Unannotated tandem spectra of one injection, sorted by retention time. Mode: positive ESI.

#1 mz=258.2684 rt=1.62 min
101.058|27, 103.073|100, 105.083|21, 107.081|41, 109.102|43, 111.115|25, 115.076|21, 117.091|34, 121.101|34, 122.024|25, 127.112|22, 131.105|22, 135.117|23, 139.113|50, 140.111|25, 145.123|30, 153.124|22, 154.139|25, 159.138|39, 160.147|23, 171.173|22, 173.154|67, 187.167|65, 196.955|25, 201.187|36, 219.206|31, 237.226|36, 256.749|25

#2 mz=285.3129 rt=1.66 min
95.083|23, 97.102|31, 101.062|23, 103.075|25, 109.102|24, 118.092|23, 125.002|25, 131.110|27, 139.110|32, 145.127|24, 159.139|24, 173.150|25, 186.161|24, 187.170|31, 194.205|27, 195.170|46, 200.072|25, 201.183|43, 202.184|32, 215.198|42, 218.981|25, 229.216|67, 243.230|40, 247.240|44, 257.240|25, 265.254|100, 283.132|37, 283.264|39

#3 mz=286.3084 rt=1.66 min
89.059|36, 97.098|19, 99.082|19, 103.075|100, 111.120|18, 117.090|30, 118.094|21, 121.103|44, 125.097|21, 135.114|19, 138.139|21, 139.112|34, 145.122|37, 153.131|37, 160.143|21, 167.151|28, 178.114|20, 178.165|19, 183.119|21, 188.171|19, 201.184|41, 205.177|23, 215.198|28, 229.113|20, 229.218|33, 231.225|20, 243.231|32, 265.255|28

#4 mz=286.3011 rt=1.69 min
97.099|47, 103.076|69, 117.089|47, 121.100|41, 123.116|26, 125.096|100, 131.104|22, 132.110|26, 135.115|57, 137.132|26, 139.111|43, 145.124|34, 149.131|47, 153.123|31, 158.127|22, 159.136|71, 163.149|30, 168.153|41, 170.165|25, 173.152|51, 177.160|34, 187.168|56, 201.187|34, 215.199|27, 233.212|35, 243.229|31, 257.084|23, 267.259|33

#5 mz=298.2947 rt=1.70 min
103.076|8, 111.115|3, 114.133|3, 117.088|4, 123.116|6, 131.106|3, 137.133|4, 139.113|5, 144.104|3, 149.134|8, 151.145|5, 153.164|3, 163.146|3, 173.153|5, 177.087|3, 187.168|7, 190.867|3, 209.201|3, 219.212|3, 237.230|5, 238.233|3, 239.234|18, 240.241|3, 257.247|100, 258.250|23, 259.253|6, 275.256|35, 276.258|4

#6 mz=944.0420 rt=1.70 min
321.940|95, 365.132|100, 420.028|100, 462.951|95, 565.957|100, 657.973|65, 805.549|100

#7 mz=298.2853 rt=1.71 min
95.084|3, 103.075|5, 109.100|6, 117.091|3, 123.117|5, 125.137|2, 137.133|2, 159.138|3, 165.164|3, 239.237|12, 240.240|3, 257.247|100, 258.251|20, 259.251|3, 275.257|21, 276.262|7

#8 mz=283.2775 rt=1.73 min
95.083|49, 97.102|35, 101.062|38, 103.074|97, 107.085|62, 108.065|35, 111.082|60, 111.117|36, 117.089|70, 121.100|100, 122.107|40, 125.094|54, 127.110|41, 139.112|44, 149.134|67, 153.125|86, 159.136|70, 163.148|70, 165.171|44, 173.154|41, 177.166|54, 199.167|41, 201.184|100, 215.199|68, 229.219|48, 243.888|36, 247.237|56, 265.248|52

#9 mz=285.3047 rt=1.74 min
95.083|42, 97.100|58, 101.060|61, 103.073|55, 107.085|40, 115.114|37, 117.089|66, 118.094|61, 121.102|69, 125.095|52, 131.107|53, 135.117|100, 145.122|73, 149.134|68, 153.127|92, 154.127|34, 159.139|37, 167.143|60, 171.061|45, 180.935|39, 185.164|35, 187.169|84, 201.183|55, 215.200|100, 223.205|35, 229.214|66, 243.231|35, 252.211|42

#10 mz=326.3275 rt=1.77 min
95.084|5, 97.100|2, 109.100|4, 111.115|4, 123.116|5, 137.135|3, 167.182|3, 177.160|2, 187.163|2, 195.177|3, 205.195|2, 215.197|3, 249.260|5, 267.266|14, 268.270|3, 285.279|100, 286.281|17, 287.286|3, 303.290|13, 304.293|6, 305.300|2, 317.302|2

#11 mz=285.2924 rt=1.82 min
93.068|30, 97.102|33, 101.061|33, 103.074|83, 107.086|58, 109.102|69, 111.078|33, 115.074|30, 117.090|63, 131.107|33, 135.115|42, 139.112|100, 153.127|59, 157.121|45, 163.146|69, 167.144|61, 173.153|31, 178.170|36, 187.169|56, 191.177|62, 201.184|37, 215.199|91, 216.201|36, 229.217|38, 243.228|48, 247.242|57, 265.251|80, 283.262|46

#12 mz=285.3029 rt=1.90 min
97.101|36, 103.074|100, 111.115|34, 113.131|77, 115.076|62, 117.091|36, 121.101|43, 123.118|36, 125.100|64, 129.094|36, 135.115|36, 139.113|39, 149.131|46, 159.129|34, 163.070|36, 163.144|34, 164.151|41, 177.143|38, 177.163|36, 187.172|69, 201.181|61, 213.183|39, 229.249|38, 243.234|38, 247.125|39, 247.247|62, 257.249|36, 265.254|51

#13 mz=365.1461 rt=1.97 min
120.077|92, 137.996|84, 163.149|76, 201.047|76, 207.079|100, 301.116|92, 355.149|80

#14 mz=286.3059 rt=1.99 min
101.062|36, 103.075|100, 109.102|83, 116.038|38, 117.091|62, 121.099|36, 125.097|85, 131.107|55, 135.115|62, 137.124|36, 139.112|38, 140.113|47, 159.136|40, 163.146|70, 165.066|36, 167.138|72, 168.148|59, 173.160|42, 174.159|36, 177.167|34, 181.154|36, 187.168|60, 215.201|79, 223.208|45, 229.210|47, 242.946|36, 243.234|42, 253.083|42

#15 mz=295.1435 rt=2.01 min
95.087|11, 109.100|6, 120.080|5, 130.054|9, 135.048|7, 165.161|9, 167.087|7, 167.142|9, 167.175|9, 185.154|5, 186.089|13, 201.021|8, 210.997|9, 232.093|8, 235.053|7, 239.236|13, 257.245|100, 272.919|8, 275.258|23, 293.243|7

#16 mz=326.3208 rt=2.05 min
96.090|4, 109.102|6, 113.131|3, 121.103|3, 125.095|3, 129.054|3, 137.134|6, 139.116|6, 141.164|4, 145.120|6, 150.137|4, 151.144|4, 153.129|4, 153.168|3, 165.169|4, 181.159|3, 184.116|4, 187.165|6, 243.224|3, 267.269|9, 268.274|6, 285.210|4, 285.278|100, 286.286|23, 287.285|6, 303.288|26, 304.292|7, 317.907|4

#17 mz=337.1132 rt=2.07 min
163.072|66, 195.076|59, 197.821|72, 225.110|59, 239.241|69, 257.247|56, 277.076|72, 294.102|59, 299.297|66, 303.158|69, 320.070|59, 331.213|62, 335.127|66, 335.176|100, 335.256|62, 335.325|66

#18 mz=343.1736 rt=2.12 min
103.036|7, 105.032|44, 129.054|7, 130.047|6, 133.084|11, 147.043|6, 163.075|100, 164.080|8, 171.100|6, 172.106|6, 181.046|13, 182.047|7, 185.085|8, 193.053|6, 195.109|10, 211.075|7, 215.129|8, 223.066|6, 255.143|7, 276.256|8, 296.076|7, 303.917|8, 315.886|7, 317.107|9, 323.991|7, 327.126|7, 327.202|10, 341.247|13

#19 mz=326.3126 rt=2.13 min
103.073|5, 109.099|8, 110.116|6, 128.073|6, 129.090|10, 137.132|5, 143.113|5, 147.050|5, 149.133|5, 151.154|6, 152.063|6, 153.122|7, 166.138|6, 171.124|7, 196.010|5, 209.188|6, 215.199|5, 219.211|5, 249.259|5, 266.256|5, 267.267|13, 269.279|8, 275.206|5, 285.279|100, 286.281|21, 287.284|6, 303.288|20, 304.287|14

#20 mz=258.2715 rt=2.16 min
101.062|53, 103.075|71, 107.089|91, 109.099|51, 111.117|47, 114.103|44, 117.089|89, 125.095|51, 129.092|53, 131.105|78, 131.984|62, 135.115|44, 137.133|47, 145.124|47, 148.975|47, 149.128|100, 151.995|44, 159.141|69, 167.143|49, 173.153|80, 181.166|51, 187.168|44, 196.046|49, 200.199|44, 201.186|64, 205.178|47, 225.039|53, 237.232|60

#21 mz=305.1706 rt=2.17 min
103.079|12, 107.047|14, 114.061|14, 122.035|17, 133.103|12, 137.060|100, 159.128|12, 172.103|12, 189.140|12, 197.061|12, 223.119|14, 249.082|14, 263.984|14, 269.138|14, 271.145|12, 285.281|26, 288.091|14, 303.072|15, 303.172|10

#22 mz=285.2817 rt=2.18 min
97.064|10, 103.075|19, 111.083|12, 114.137|9, 125.094|16, 127.145|10, 129.139|9, 131.109|17, 135.114|18, 151.145|10, 153.130|12, 159.136|16, 163.145|14, 167.141|15, 167.178|9, 173.151|14, 177.109|10, 185.164|9, 187.171|9, 201.187|12, 215.201|14, 229.218|12, 235.086|9, 247.242|9, 267.191|9, 275.922|10, 283.150|20, 285.279|100

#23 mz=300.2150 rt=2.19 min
96.092|6, 103.075|4, 117.070|5, 122.037|4, 123.117|5, 125.141|5, 127.074|5, 130.086|5, 133.086|11, 137.058|10, 143.004|4, 163.147|5, 165.166|5, 171.098|5, 177.114|9, 188.089|6, 211.063|5, 239.234|20, 240.243|12, 244.062|5, 257.248|100, 258.249|48, 268.076|6, 273.112|5, 275.256|17, 276.258|12, 283.052|5, 283.173|20

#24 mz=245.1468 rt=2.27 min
95.087|50, 113.060|50, 114.099|42, 124.084|40, 127.116|46, 129.063|44, 132.103|29, 137.117|42, 151.116|52, 152.154|44, 169.124|46, 172.111|42, 176.080|46, 179.098|48, 188.062|44, 191.144|40, 193.116|29, 197.129|100, 198.132|46, 201.044|42, 204.964|40, 207.145|31, 211.130|69, 225.152|42, 234.946|40, 243.138|40

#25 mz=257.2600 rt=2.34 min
95.091|24, 97.063|42, 103.075|70, 109.100|24, 111.114|32, 113.135|23, 117.091|100, 121.101|61, 123.111|23, 125.058|28, 125.094|40, 130.981|23, 131.107|33, 135.103|27, 140.116|23, 145.125|26, 149.131|54, 153.130|82, 159.138|39, 173.151|30, 177.163|24, 187.170|29, 188.171|24, 191.165|32, 201.182|49, 216.151|24, 219.194|34, 219.211|29

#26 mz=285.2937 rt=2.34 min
95.083|37, 97.065|33, 103.074|58, 109.104|84, 118.062|35, 118.094|49, 125.096|81, 127.152|40, 129.090|63, 135.118|74, 143.146|42, 144.981|51, 151.143|37, 157.118|40, 159.138|61, 167.142|68, 181.157|44, 187.167|54, 189.989|35, 196.177|37, 205.189|37, 215.199|60, 219.196|40, 229.220|46, 240.137|44, 249.145|35, 266.253|44, 283.153|100

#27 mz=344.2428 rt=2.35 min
95.087|8, 105.034|18, 121.022|7, 133.088|34, 135.093|5, 143.013|8, 149.058|8, 163.074|42, 164.072|8, 177.112|16, 181.048|9, 185.080|7, 195.134|8, 213.058|9, 215.100|7, 221.137|12, 237.112|7, 239.155|9, 241.090|7, 283.174|10, 284.178|11, 286.073|7, 309.205|7, 315.085|8, 327.203|100, 328.203|18, 329.211|7

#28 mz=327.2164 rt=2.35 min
97.063|4, 102.058|4, 103.075|8, 103.997|4, 104.080|4, 107.044|4, 109.101|5, 111.114|4, 112.118|4, 133.085|8, 136.071|4, 153.023|5, 171.999|4, 179.113|4, 185.178|4, 195.176|4, 202.184|7, 230.228|4, 236.149|4, 249.251|4, 265.259|8, 267.270|11, 268.273|5, 275.084|4, 285.278|100, 286.283|30, 303.289|16, 304.287|6

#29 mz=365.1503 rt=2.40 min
117.074|49, 120.045|44, 121.044|58, 139.075|49, 150.028|47, 163.075|47, 166.082|44, 173.098|56, 267.268|73, 285.276|100, 303.179|44, 311.187|49, 325.054|58, 348.099|42, 353.170|53, 363.171|31

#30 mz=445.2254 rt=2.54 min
93.030|7, 103.056|7, 105.069|8, 131.085|12, 147.079|10, 147.098|6, 159.081|7, 159.117|7, 160.060|7, 160.083|11, 167.996|7, 169.075|7, 183.030|6, 191.070|9, 193.076|8, 205.127|8, 217.118|12, 229.119|7, 235.108|8, 241.099|8, 247.132|14, 265.143|100, 277.116|7, 279.148|7, 283.154|8, 359.045|7, 397.135|7, 442.296|7

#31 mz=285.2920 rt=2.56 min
91.053|37, 95.086|73, 103.075|87, 104.082|41, 109.104|37, 117.089|69, 123.116|45, 125.093|39, 135.117|96, 139.113|100, 139.147|34, 141.103|34, 159.140|34, 167.070|37, 177.163|42, 181.156|49, 185.148|32, 187.167|42, 201.187|80, 205.178|65, 215.202|49, 221.226|37, 222.111|37, 226.224|37, 233.209|45, 247.242|41, 258.080|34, 283.148|96

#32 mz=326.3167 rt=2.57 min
107.048|10, 109.101|6, 111.115|7, 123.113|6, 127.119|8, 129.085|6, 144.059|6, 153.128|6, 163.146|7, 164.079|6, 173.153|9, 205.183|6, 213.186|7, 215.196|6, 243.223|7, 244.193|6, 257.071|7, 265.256|8, 266.263|6, 267.267|11, 268.267|7, 284.992|7, 285.280|100, 286.283|29, 287.286|8, 303.289|15, 317.305|7, 324.144|8

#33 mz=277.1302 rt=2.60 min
103.055|13, 105.083|7, 107.050|7, 116.061|8, 116.960|7, 120.081|100, 121.082|13, 121.103|8, 130.058|7, 155.109|8, 166.085|77, 167.086|25, 170.957|8, 211.977|9, 215.056|9, 217.112|14, 223.127|11, 225.162|8, 227.128|10, 229.996|13, 231.113|65, 232.119|16, 241.148|13, 249.045|9, 257.249|18, 258.251|11, 263.984|8, 275.260|17

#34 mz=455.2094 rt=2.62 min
113.021|11, 115.093|9, 130.156|9, 189.094|9, 193.192|8, 198.109|12, 202.074|9, 227.098|8, 231.074|8, 239.023|9, 239.089|100, 239.155|9, 240.094|15, 269.171|11, 277.140|8, 280.116|8, 290.062|10, 315.084|8, 345.001|9, 410.080|8, 413.264|8, 435.347|11, 437.184|6, 452.272|9, 453.257|11, 453.343|23

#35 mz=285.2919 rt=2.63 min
95.085|32, 96.090|29, 103.075|52, 107.085|57, 111.083|29, 123.117|48, 125.093|81, 125.133|40, 131.104|45, 137.131|31, 138.136|29, 145.125|32, 159.138|100, 167.175|35, 173.158|29, 177.167|36, 181.157|52, 181.198|32, 211.127|33, 212.093|37, 215.201|40, 221.149|35, 229.215|36, 236.111|29, 243.228|49, 245.185|32, 247.245|44, 283.151|60

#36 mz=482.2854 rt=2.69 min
129.103|21, 135.113|22, 142.026|19, 145.065|19, 199.089|18, 200.016|19, 239.090|17, 240.086|17, 252.148|23, 265.136|18, 267.156|100, 312.999|21, 349.157|18, 373.100|18, 404.171|18, 451.068|23, 480.530|18

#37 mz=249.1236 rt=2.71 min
95.087|32, 127.054|52, 134.105|29, 141.068|44, 145.017|36, 146.076|34, 155.057|29, 157.066|29, 157.121|34, 159.082|40, 162.099|32, 163.027|29, 163.098|33, 167.139|30, 173.132|29, 179.175|29, 187.073|100, 189.095|33, 193.046|29, 203.062|33, 205.087|33, 207.093|29, 208.943|29, 215.127|29, 220.102|33, 227.098|30, 231.102|71, 231.222|32

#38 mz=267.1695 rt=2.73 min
95.084|25, 109.102|21, 113.097|18, 115.054|47, 116.063|11, 117.072|16, 119.086|16, 123.119|16, 124.086|14, 127.051|14, 128.060|27, 141.063|9, 157.066|14, 159.076|13, 169.063|23, 170.965|13, 189.126|14, 191.106|14, 217.077|12, 221.122|13, 221.157|13, 231.140|15, 247.147|13, 248.038|13, 249.113|100, 249.154|25, 249.261|14, 265.137|23

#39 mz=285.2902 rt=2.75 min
93.070|28, 97.102|49, 99.044|36, 103.075|76, 109.059|28, 109.105|25, 111.116|28, 117.092|48, 125.042|25, 135.118|27, 159.137|28, 166.062|28, 167.106|52, 167.140|42, 187.169|39, 197.063|29, 201.183|100, 215.198|42, 229.217|48, 243.069|29, 243.233|34, 248.253|27, 259.007|26, 266.185|26, 267.174|52, 271.148|27, 283.113|64, 283.154|46

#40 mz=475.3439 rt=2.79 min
139.047|100, 152.071|81, 183.057|92, 189.102|81, 237.105|96, 239.097|65, 247.056|73, 297.127|92, 302.072|81, 306.202|77, 310.062|73, 333.079|88, 371.309|96, 382.183|77, 434.311|88, 455.287|88, 457.310|81, 459.292|73, 461.024|73, 473.218|77

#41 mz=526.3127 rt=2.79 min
153.055|34, 169.088|43, 184.105|33, 229.924|34, 267.157|60, 277.093|41, 283.159|36, 285.133|33, 322.054|33, 333.137|41, 364.157|36, 365.140|100, 382.195|34, 385.190|41, 403.141|34, 439.268|38, 447.961|40, 456.242|33, 492.109|41, 498.476|45, 519.715|47

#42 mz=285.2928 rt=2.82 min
103.076|95, 104.083|35, 105.072|35, 111.082|41, 114.091|35, 117.092|56, 125.096|44, 136.118|39, 137.098|36, 140.118|39, 149.129|39, 150.142|35, 153.130|55, 159.136|53, 167.103|41, 167.146|36, 173.159|41, 177.165|52, 180.142|41, 189.127|52, 191.117|41, 201.186|100, 215.199|62, 219.193|36, 223.202|62, 243.232|52, 283.111|73, 283.156|45

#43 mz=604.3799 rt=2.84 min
120.082|8, 128.073|7, 155.070|8, 177.107|9, 195.129|9, 197.094|7, 218.984|8, 236.136|8, 252.142|11, 267.160|8, 287.138|7, 293.134|8, 305.164|8, 307.147|8, 333.217|8, 348.010|7, 375.188|8, 393.208|12, 427.267|7, 480.486|8, 542.291|9, 543.303|10, 557.748|8, 587.201|7, 587.327|100, 588.331|31, 588.536|9, 590.338|11

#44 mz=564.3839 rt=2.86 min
125.062|11, 133.088|9, 134.090|9, 138.064|7, 155.123|11, 167.067|8, 170.991|7, 175.092|7, 177.108|13, 221.140|8, 267.094|9, 283.186|10, 291.163|8, 309.192|20, 320.126|8, 362.183|8, 365.060|8, 401.123|12, 431.200|8, 445.121|8, 459.273|8, 498.489|12, 503.305|8, 507.491|8, 539.198|9, 547.331|100, 548.337|44, 549.343|13

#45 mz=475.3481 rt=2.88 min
97.956|29, 152.076|29, 172.056|29, 181.128|32, 184.118|34, 185.109|30, 208.007|25, 229.119|30, 267.151|25, 277.147|21, 295.071|27, 297.147|25, 310.233|30, 311.151|25, 315.078|27, 324.048|25, 357.927|31, 357.957|25, 358.179|25, 415.161|19, 419.091|27, 427.144|26, 431.172|25, 455.190|27, 458.311|19, 459.313|26, 472.272|32, 473.189|100

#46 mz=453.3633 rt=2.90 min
100.111|89, 111.066|30, 111.089|35, 140.068|30, 143.142|32, 151.045|32, 159.088|41, 167.067|30, 182.151|100, 182.191|40, 193.013|32, 209.164|29, 210.146|51, 226.196|22, 239.092|35, 265.141|35, 271.246|33, 336.232|37, 401.777|38, 415.254|32, 431.217|32, 435.330|73, 450.224|30, 451.161|32, 451.220|32, 451.714|40

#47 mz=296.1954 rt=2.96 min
109.101|6, 123.116|6, 124.082|9, 143.001|8, 151.150|6, 163.141|6, 173.151|6, 177.110|8, 179.127|7, 181.104|6, 184.961|7, 199.128|9, 219.075|6, 221.230|9, 222.222|7, 239.112|6, 239.237|86, 240.242|11, 255.089|7, 256.281|8, 257.247|100, 258.252|14, 275.255|24, 276.256|5, 279.135|7, 294.075|6

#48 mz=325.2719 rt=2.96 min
109.065|7, 123.116|18, 129.090|8, 133.063|13, 137.060|12, 137.132|7, 138.061|8, 151.074|11, 161.063|7, 163.077|7, 163.156|8, 166.079|12, 177.168|8, 200.008|7, 215.193|8, 230.219|7, 245.107|7, 246.070|7, 249.261|13, 263.108|8, 267.267|20, 285.230|7, 285.279|100, 286.284|24, 301.076|8, 303.287|20, 304.285|9, 305.128|8

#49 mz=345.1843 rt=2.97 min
99.042|5, 103.052|5, 105.032|28, 105.070|11, 122.037|7, 124.082|6, 133.066|18, 137.060|40, 138.029|5, 138.060|6, 143.094|5, 147.079|7, 151.074|6, 163.075|77, 164.077|17, 177.094|6, 181.051|10, 185.115|100, 185.143|6, 186.119|8, 214.066|5, 219.063|5, 233.981|5, 294.911|5, 295.133|9, 313.157|5, 328.151|5, 343.071|5

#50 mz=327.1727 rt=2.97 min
103.075|10, 111.119|8, 122.059|6, 131.049|7, 131.108|6, 133.064|10, 134.068|7, 137.060|13, 139.148|8, 151.076|8, 162.010|7, 163.071|6, 167.103|8, 173.152|7, 202.074|7, 239.127|8, 247.239|9, 265.258|10, 267.271|14, 285.279|100, 286.280|27, 293.213|8, 303.287|23, 304.293|7, 309.061|7, 317.312|10, 325.156|12, 325.204|9

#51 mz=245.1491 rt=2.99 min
97.102|11, 100.109|13, 107.085|13, 120.077|13, 123.076|14, 125.097|100, 126.098|26, 129.055|11, 130.008|14, 135.037|13, 135.081|13, 143.106|13, 147.117|14, 163.113|13, 167.111|14, 171.102|48, 172.106|11, 185.113|21, 189.004|11, 189.113|57, 190.132|10, 201.075|14, 207.142|14, 209.161|13, 211.132|11, 219.090|14, 227.128|66, 243.076|10

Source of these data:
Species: Homo sapiens
Mass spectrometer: maXis
Study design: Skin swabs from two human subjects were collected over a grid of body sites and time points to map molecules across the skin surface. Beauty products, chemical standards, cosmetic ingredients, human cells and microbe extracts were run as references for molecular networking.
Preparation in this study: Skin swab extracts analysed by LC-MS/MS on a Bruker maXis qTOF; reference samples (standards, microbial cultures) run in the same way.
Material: skin swab
Title: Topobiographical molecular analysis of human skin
